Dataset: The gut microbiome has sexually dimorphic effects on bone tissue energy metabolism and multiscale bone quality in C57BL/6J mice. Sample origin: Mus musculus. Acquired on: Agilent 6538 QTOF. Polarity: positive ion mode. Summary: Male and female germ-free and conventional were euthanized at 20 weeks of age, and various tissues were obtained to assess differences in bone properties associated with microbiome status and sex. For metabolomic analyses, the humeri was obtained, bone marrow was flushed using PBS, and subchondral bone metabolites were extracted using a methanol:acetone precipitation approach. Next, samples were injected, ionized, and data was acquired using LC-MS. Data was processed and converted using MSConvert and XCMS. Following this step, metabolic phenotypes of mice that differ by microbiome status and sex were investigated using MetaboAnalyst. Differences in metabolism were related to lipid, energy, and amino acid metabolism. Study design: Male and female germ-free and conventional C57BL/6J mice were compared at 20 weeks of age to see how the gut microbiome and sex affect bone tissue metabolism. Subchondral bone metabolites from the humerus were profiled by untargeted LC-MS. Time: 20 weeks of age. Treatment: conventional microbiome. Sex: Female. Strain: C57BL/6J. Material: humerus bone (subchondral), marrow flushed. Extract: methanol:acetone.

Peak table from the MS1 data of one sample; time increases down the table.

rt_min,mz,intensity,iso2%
8.31,136.976,1.8e3,-
8.31,104.951,1.8e3,-
8.31,124.183,1.7e3,-
8.34,230.884,6.8e3,-
8.34,123.007,2.1e3,-
8.34,230.092,1.7e3,-
8.34,124.191,1.6e3,-
8.36,113.935,3.6e3,-
8.36,124.218,1.4e3,-
8.38,234.902,2.8e3,-
8.38,125.960,1.9e3,-
8.38,295.147,1.8e3,-
8.38,101.990,1.8e3,-
8.40,193.928,4.4e3,-
8.40,231.905,3.4e3,-
8.40,100.928,2.8e3,-
8.40,205.905,2.3e3,-
8.43,112.046,2.5e3,-
8.43,174.143,2.2e3,-
8.43,140.915,2.0e3,-
8.43,142.945,1.5e3,-
8.45,214.915,7.1e3,-
8.47,195.929,2.0e3,-
8.47,288.918,1.6e3,-
8.47,272.873,1.5e3,-
8.49,107.947,6.0e3,-
8.49,102.940,2.4e3,-
8.49,100.939,2.1e3,-
8.49,132.099,1.8e3,-
8.52,114.914,3.8e3,-
8.52,162.916,2.9e3,-
8.54,141.953,4.8e3,-
8.54,120.907,2.6e3,-
8.54,200.034,1.9e3,-
8.56,160.947,1.6e3,-
8.59,117.957,2.3e3,-
8.59,139.100,2.2e3,-
8.59,250.873,1.5e3,-
8.61,126.961,7.3e3,-
8.61,142.974,3.7e3,-
8.61,140.919,2.4e3,-
8.61,122.080,1.8e3,-
8.63,177.955,2.3e3,-
8.63,197.891,1.8e3,-
8.65,178.884,1.5e3,-
8.65,124.218,1.4e3,-
8.68,111.940,5.6e3,-
8.68,104.954,2.0e3,-
8.70,108.957,4.2e3,-
8.72,116.947,2.3e3,-
8.74,115.956,5.7e3,-
8.74,184.883,2.2e3,-
8.74,250.878,1.6e3,-
8.77,124.229,1.4e3,-
8.79,112.954,6.9e3,-
8.79,126.097,2.5e3,-
8.79,124.160,2.2e3,-
8.79,125.960,1.7e3,-
8.79,232.886,1.3e3,-
8.79,124.311,1.3e3,-
8.79,124.295,1.1e3,-
8.81,136.976,1.5e3,-
8.83,132.099,1.6e3,-
8.86,126.101,2.5e3,-
8.86,110.974,1.9e3,-
8.88,212.100,8.0e3,-
8.88,123.962,5.9e3,-
8.88,234.081,3.3e3,-
8.88,111.965,1.9e3,-
8.88,256.902,1.8e3,-
8.88,109.095,1.5e3,-
8.90,250.873,2.2e3,-
8.90,126.089,1.8e3,-
8.93,124.249,1.1e3,-
8.95,131.959,2.1e3,-
8.95,305.154,1.9e3,-
8.95,282.856,1.5e3,-
8.97,110.941,3.6e3,-
8.99,122.911,1.9e3,-
8.99,214.136,1.5e3,-
9.02,230.092,2.4e3,-
9.02,231.900,2.4e3,-
9.02,127.028,1.7e3,-
9.04,250.878,2.2e3,-
9.04,139.117,2.0e3,-
9.04,248.893,1.8e3,-
9.06,121.964,1.5e3,-
9.06,161.106,1.2e3,-
9.08,236.851,3.4e3,-
9.08,272.850,1.4e3,-
9.08,197.891,1.3e3,-
9.11,193.923,5.6e3,-
9.11,245.133,2.0e3,-
9.11,1259.932,1.2e3,-
9.13,288.918,1.6e3,-
9.15,115.956,4.7e3,-
9.15,217.097,3.9e3,-
9.15,142.945,2.0e3,-
9.18,215.119,1.5e3,-
9.18,124.222,1.2e3,-
